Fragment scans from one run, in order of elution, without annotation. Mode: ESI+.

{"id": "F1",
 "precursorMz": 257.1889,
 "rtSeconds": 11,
 "peak_list": [[90.063, 196], [98.975, 392], [196.922, 392], [240.144, 392], [257.185, 999]]}

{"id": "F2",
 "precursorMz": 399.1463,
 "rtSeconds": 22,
 "peak_list": [[59.059, 185], [59.067, 185], [199.073, 259], [299.160, 185], [338.960, 185], [354.907, 185], [399.145, 999]]}

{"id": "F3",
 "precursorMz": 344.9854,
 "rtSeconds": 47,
 "peak_list": [[262.970, 137], [262.975, 357], [262.982, 438], [328.079, 110], [328.210, 83], [344.982, 999], [344.990, 526]]}

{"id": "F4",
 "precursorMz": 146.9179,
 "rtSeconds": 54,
 "peak_list": [[64.979, 38], [84.085, 75], [87.903, 38], [88.019, 38], [88.914, 38], [100.113, 38], [101.057, 38], [102.927, 154], [102.938, 75], [105.070, 38], [105.960, 38], [127.052, 38], [130.045, 38], [130.085, 38], [146.916, 999], [146.919, 575]]}

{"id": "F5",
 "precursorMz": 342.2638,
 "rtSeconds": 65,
 "peak_list": [[59.062, 28], [283.189, 86], [301.140, 55], [325.217, 86], [342.266, 999]]}

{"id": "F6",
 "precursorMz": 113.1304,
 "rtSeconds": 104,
 "peak_list": [[55.018, 322], [55.024, 322], [69.033, 645], [69.039, 999], [70.068, 322], [71.086, 322], [83.060, 322], [84.071, 322], [84.082, 322], [84.997, 322], [95.062, 322]]}

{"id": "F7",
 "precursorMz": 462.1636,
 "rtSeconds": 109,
 "peak_list": [[429.076, 211], [429.082, 263], [429.088, 314], [445.116, 999], [445.124, 736], [445.136, 366], [445.145, 263], [462.165, 263]]}

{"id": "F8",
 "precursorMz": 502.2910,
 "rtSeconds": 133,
 "peak_list": [[59.074, 47], [361.249, 93], [361.268, 238], [361.273, 331], [361.281, 383], [502.284, 383], [502.291, 999], [502.297, 761]]}

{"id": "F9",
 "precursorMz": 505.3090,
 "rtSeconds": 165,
 "peak_list": [[59.070, 189], [364.291, 189], [487.291, 270], [487.297, 378], [505.307, 999]]}

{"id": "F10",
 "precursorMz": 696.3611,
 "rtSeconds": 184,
 "peak_list": [[59.062, 32], [694.228, 67], [696.352, 897], [696.359, 999], [696.370, 698]]}

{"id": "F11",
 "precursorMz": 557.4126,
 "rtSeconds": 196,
 "peak_list": [[84.089, 42], [548.894, 132], [548.901, 132], [557.414, 999]]}

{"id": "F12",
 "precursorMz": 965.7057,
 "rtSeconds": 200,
 "peak_list": [[301.129, 54], [665.386, 54], [860.112, 54], [874.162, 54], [903.610, 54], [903.708, 54], [903.997, 54], [904.137, 54], [904.213, 54], [906.135, 54], [965.694, 999], [965.703, 553]]}

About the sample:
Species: Homo sapiens
Study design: Plasma lipidomics of women with cervical intraepithelial neoplasia grades 1 and 2/3, cervical cancer, and healthy controls. The study asks how plasma lipids change along progression from normal to precancer to cancer.
Preparation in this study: Plasma lipid extraction; UPLC (ACQUITY H-Class) coupled to TripleTOF 5600 mass spectrometer.
Sample: material: plasma
Study: Comparable plasma lipid changes in patients with high-grade cervical intraepithelial neoplasia and patients with cervical cancer
Keywords: Cervical cancer, Lipid metabolism
